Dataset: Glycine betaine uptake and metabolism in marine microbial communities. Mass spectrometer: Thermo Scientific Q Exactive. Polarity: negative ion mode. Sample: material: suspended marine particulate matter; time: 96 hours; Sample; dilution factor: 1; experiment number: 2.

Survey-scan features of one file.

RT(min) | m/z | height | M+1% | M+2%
1.55 | 146.072 | 5.8e5 | - | -
1.55 | 122.035 | 5.7e5 | - | -
1.55 | 173.083 | 5.7e5 | - | -
1.55 | 189.078 | 5.5e5 | - | -
1.55 | 172.062 | 5.4e5 | - | -
1.55 | 177.077 | 5.4e5 | - | -
1.55 | 110.035 | 4.4e5 | - | -
1.55 | 216.089 | 4.1e5 | - | -
1.55 | 96.056 | 4.1e5 | - | -
1.55 | 162.078 | 4.0e5 | - | -
1.55 | 200.094 | 3.4e5 | - | -
1.55 | 225.089 | 3.4e5 | - | -
1.55 | 121.040 | 3.3e5 | - | -
1.55 | 184.062 | 3.3e5 | - | -
1.55 | 185.083 | 2.9e5 | - | -
1.55 | 149.046 | 2.4e5 | - | -
1.55 | 228.014 | 2.3e5 | - | -
1.55 | 134.071 | 2.3e5 | - | -
1.55 | 239.106 | 2.2e5 | - | -
1.55 | 65.997 | 2.1e5 | - | -
1.55 | 117.019 | 1.7e5 | - | -
1.57 | 80.011 | 2.0e5 | - | -
1.62 | 154.087 | 1.7e5 | - | -
1.63 | 96.008 | 1.3e5 | - | -
1.65 | 92.024 | 8.1e5 | - | -
1.65 | 82.029 | 5.7e5 | - | -
1.65 | 136.051 | 4.7e5 | - | -
1.65 | 81.045 | 3.8e5 | - | -
1.65 | 138.066 | 3.4e5 | - | -
1.65 | 141.000 | 1.2e5 | - | -
1.66 | 65.013 | 8.0e5 | - | -
1.66 | 96.959 | 1.8e5 | - | -
1.66 | 92.049 | 1.8e5 | - | -
1.68 | 317.140 | 5.9e5 | - | -
1.68 | 228.932 | 2.5e5 | - | -
1.68 | 194.905 | 1.8e5 | - | -
1.68 | 97.040 | 1.7e5 | - | -
1.68 | 281.249 | 1.2e5 | - | -
1.69 | 114.935 | 8.2e5 | - | -
1.69 | 60.974 | 1.8e5 | - | -
1.69 | 60.978 | 1.8e5 | - | -
1.71 | 90.009 | 3.5e5 | - | -
1.72 | 162.959 | 2.6e5 | - | -
1.77 | 145.051 | 7.8e5 | - | -
1.77 | 92.024 | 6.1e5 | - | -
1.77 | 122.035 | 3.5e5 | - | -
1.77 | 228.012 | 2.0e5 | - | -
1.80 | 241.145 | 2.7e5 | - | -
1.80 | 144.056 | 1.9e5 | - | -
1.82 | 60.957 | 3.2e5 | - | -
1.82 | 60.973 | 2.0e5 | - | -
1.83 | 247.170 | 2.9e5 | - | -
1.83 | 371.078 | 2.7e5 | - | -
1.83 | 95.979 | 1.3e5 | - | -
1.85 | 114.935 | 7.9e5 | - | -
1.85 | 297.147 | 4.0e5 | - | -
1.85 | 229.144 | 2.1e5 | - | -
1.87 | 118.991 | 4.8e5 | - | -
1.87 | 215.165 | 2.2e5 | - | -
1.87 | 197.154 | 1.8e5 | - | -
1.87 | 90.970 | 1.5e5 | - | -
1.88 | 293.176 | 8.8e5 | 18 | -
1.88 | 60.979 | 2.5e5 | - | -
1.88 | 157.012 | 1.1e5 | - | -
1.90 | 199.170 | 8.4e5 | - | -
1.90 | 201.149 | 4.0e5 | - | -
1.90 | 213.073 | 1.7e5 | - | -
1.91 | 239.140 | 1.5e5 | - | -
1.91 | 74.993 | 1.3e5 | - | -
1.93 | 100.039 | 1.6e5 | - | -
1.93 | 117.018 | 9.1e4 | - | -
1.95 | 187.133 | 6.3e5 | - | -
1.95 | 185.154 | 4.9e5 | - | -
1.95 | 401.088 | 4.1e5 | - | -
1.95 | 221.154 | 1.2e5 | - | -
1.96 | 114.935 | 7.4e5 | - | -
1.96 | 61.017 | 5.2e5 | - | -
1.96 | 115.039 | 1.6e5 | - | -
1.98 | 228.008 | 2.2e5 | - | -
2.00 | 253.145 | 4.1e5 | - | -
2.01 | 209.154 | 1.9e5 | - | -
2.01 | 283.629 | 1.7e5 | - | -
2.03 | 141.000 | 3.9e5 | - | -
2.04 | 176.843 | 4.1e5 | - | -
2.04 | 560.876 | 2.6e5 | - | -
2.04 | 283.638 | 2.4e5 | - | -
2.04 | 383.882 | 2.3e5 | - | -
2.04 | 211.283 | 1.6e5 | - | -
2.06 | 180.839 | 3.6e5 | - | -
2.06 | 178.843 | 3.2e5 | - | -
2.06 | 390.848 | 2.7e5 | - | -
2.06 | 606.851 | 2.2e5 | - | -
2.06 | 227.201 | 1.8e5 | - | -
2.08 | 60.974 | 2.2e5 | - | -
2.08 | 92.049 | 1.5e5 | - | -
2.09 | 210.059 | 3.3e5 | - | -
2.09 | 381.882 | 2.6e5 | - | -
2.09 | 177.091 | 1.5e5 | - | -
2.12 | 60.870 | 6.0e5 | - | -
2.12 | 159.102 | 4.7e5 | - | -
